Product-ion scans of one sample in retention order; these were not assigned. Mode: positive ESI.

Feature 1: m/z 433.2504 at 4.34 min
159.0969: 9, 361.2229: 100, 362.2261: 19

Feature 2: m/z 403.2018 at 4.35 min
273.1346: 4, 273.1707: 7, 331.1753: 100, 332.1794: 13, 345.1902: 10, 403.1966: 81

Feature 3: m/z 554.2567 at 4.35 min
211.1475: 7, 229.1578: 6, 462.2691: 5, 479.2867: 11, 518.2277: 5, 536.2379: 32, 537.2409: 7, 551.3073: 21, 552.3088: 9, 554.2485: 100

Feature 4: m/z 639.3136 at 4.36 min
345.1472: 100, 346.1506: 23, 470.2312: 12

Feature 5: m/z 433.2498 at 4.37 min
159.0968: 8, 351.1871: 6, 361.2223: 100, 362.2259: 17

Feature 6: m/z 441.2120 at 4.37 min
117.0387: 5, 145.0329: 32, 177.0587: 100, 178.0623: 13, 265.1581: 10

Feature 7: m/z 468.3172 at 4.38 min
86.1024: 7, 110.0761: 59, 111.0794: 5, 156.0810: 100, 157.0828: 7, 157.1374: 12, 180.1054: 8, 244.1698: 11, 422.3032: 19, 423.3039: 7

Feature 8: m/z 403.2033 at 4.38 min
120.0876: 7, 133.1053: 8, 273.1714: 13, 331.1764: 100, 332.1781: 15, 345.1935: 10

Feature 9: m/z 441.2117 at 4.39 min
117.0383: 5, 145.0329: 36, 149.0636: 4, 177.0586: 100, 178.0624: 11, 265.1577: 8

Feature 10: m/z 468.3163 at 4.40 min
86.1022: 6, 110.0762: 59, 156.0811: 100, 157.0832: 8, 180.1058: 5, 217.1368: 5, 244.1690: 6, 422.3033: 15, 423.3102: 5, 466.2935: 6

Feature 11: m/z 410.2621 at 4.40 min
85.0345: 63, 123.0488: 89, 147.0475: 31, 149.0645: 24, 163.0799: 23, 177.0590: 38, 221.1582: 28, 249.1512: 73, 351.1831: 21, 410.2569: 100

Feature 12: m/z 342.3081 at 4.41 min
93.0743: 16, 95.0912: 20, 110.0763: 21, 120.0864: 18, 131.0905: 15, 135.1215: 15, 170.1604: 16, 186.1546: 15, 188.1677: 100, 200.2042: 97

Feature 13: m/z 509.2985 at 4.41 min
85.0338: 23, 126.0267: 39, 144.1064: 13, 195.1784: 12, 259.1934: 28, 297.2092: 17, 330.1761: 18, 383.2934: 17, 384.2772: 100, 385.2795: 27

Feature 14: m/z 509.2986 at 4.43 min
85.0340: 27, 126.0266: 50, 144.1064: 15, 177.1676: 11, 259.1941: 34, 297.2086: 18, 330.1755: 18, 383.2918: 15, 384.2770: 100, 385.2795: 23

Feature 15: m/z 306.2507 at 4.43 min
91.0596: 84, 92.0635: 12, 180.1048: 4, 214.1838: 100, 215.1877: 14, 263.0829: 18, 306.2467: 86

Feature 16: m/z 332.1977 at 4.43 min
95.0904: 15, 135.0848: 17, 149.1388: 17, 173.1372: 24, 211.0792: 100, 212.0828: 16, 219.1405: 23, 253.0881: 45, 271.0995: 30, 330.3413: 63

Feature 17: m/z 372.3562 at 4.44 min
200.2048: 5, 216.2003: 13, 370.3345: 100

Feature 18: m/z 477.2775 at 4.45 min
126.0261: 6, 145.1065: 4, 351.1852: 5, 405.2481: 100, 406.2514: 25, 407.2497: 5

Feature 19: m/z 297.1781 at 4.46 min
110.0646: 52, 124.0807: 57, 125.0879: 41, 164.0753: 46, 211.1263: 37, 212.1339: 25, 225.1433: 28, 271.1480: 23, 283.1442: 29, 285.1620: 100

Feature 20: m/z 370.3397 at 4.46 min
95.0908: 1, 97.1075: 1, 135.1205: 1, 198.1897: 1, 200.2042: 9, 216.1995: 8, 217.2051: 1, 327.0605: 1, 332.0603: 1, 370.3343: 100

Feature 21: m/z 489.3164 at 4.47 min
86.1021: 32, 116.0753: 32, 120.0854: 58, 121.0883: 5, 229.1586: 20, 233.1684: 100, 234.1718: 20, 261.1630: 45, 262.1669: 11

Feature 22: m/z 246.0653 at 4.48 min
154.0696: 4, 166.0688: 5, 167.0756: 5, 182.0642: 14, 184.0802: 7, 194.0610: 7, 204.0516: 5, 212.0741: 8, 228.0513: 100, 229.0550: 17

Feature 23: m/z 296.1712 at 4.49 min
96.0860: 19, 110.0651: 34, 124.0809: 100, 125.0885: 53, 126.0959: 18, 136.0778: 27, 164.0742: 36, 211.1266: 49, 271.1488: 29, 285.1624: 48

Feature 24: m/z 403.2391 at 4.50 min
331.2123: 100, 332.2159: 18

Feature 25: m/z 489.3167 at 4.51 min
86.1021: 31, 116.0758: 29, 120.0857: 57, 121.0885: 6, 229.1590: 17, 233.1686: 100, 234.1716: 17, 261.1634: 45, 262.1666: 9, 419.2275: 5

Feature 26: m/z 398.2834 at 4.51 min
103.0804: 16, 117.0949: 5, 131.0755: 100, 132.0778: 8, 175.0850: 6, 189.1168: 5, 235.0027: 5, 331.2131: 95, 344.2632: 5, 361.2909: 5

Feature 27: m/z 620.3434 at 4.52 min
206.1212: 25, 277.1947: 20, 373.1788: 46, 454.2716: 21, 464.2204: 21, 465.2273: 22, 466.2355: 100, 467.2421: 53, 468.2502: 29, 591.3196: 35

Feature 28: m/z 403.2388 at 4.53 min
331.2121: 100, 332.2156: 17, 403.2328: 73

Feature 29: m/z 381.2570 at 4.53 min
103.0802: 15, 119.0884: 9, 131.0751: 100, 132.0796: 7, 185.1338: 7, 231.1404: 8, 287.1055: 9, 347.1250: 8, 379.2558: 7, 379.2992: 10

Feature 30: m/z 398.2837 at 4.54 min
103.0804: 24, 131.0748: 87, 132.0783: 8, 189.1165: 5, 235.0021: 5, 331.2121: 100, 396.2475: 5

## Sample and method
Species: Mus musculus
Mass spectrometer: impact
Preparation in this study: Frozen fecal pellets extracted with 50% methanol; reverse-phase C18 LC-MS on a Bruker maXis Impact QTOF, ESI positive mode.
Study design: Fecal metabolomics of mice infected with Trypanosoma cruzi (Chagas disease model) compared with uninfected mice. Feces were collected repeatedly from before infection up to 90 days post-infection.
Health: Chagas disease (infected)
Latitude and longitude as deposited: 32.84 N, 117.26 W
Material: feces
Time: day 14 post-infection
Extract: 50% methanol
Infection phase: post
Method: LC-MS C18 positive ESI, maXis Impact
Treatment: Trypanosoma cruzi infection (CL+Luc)
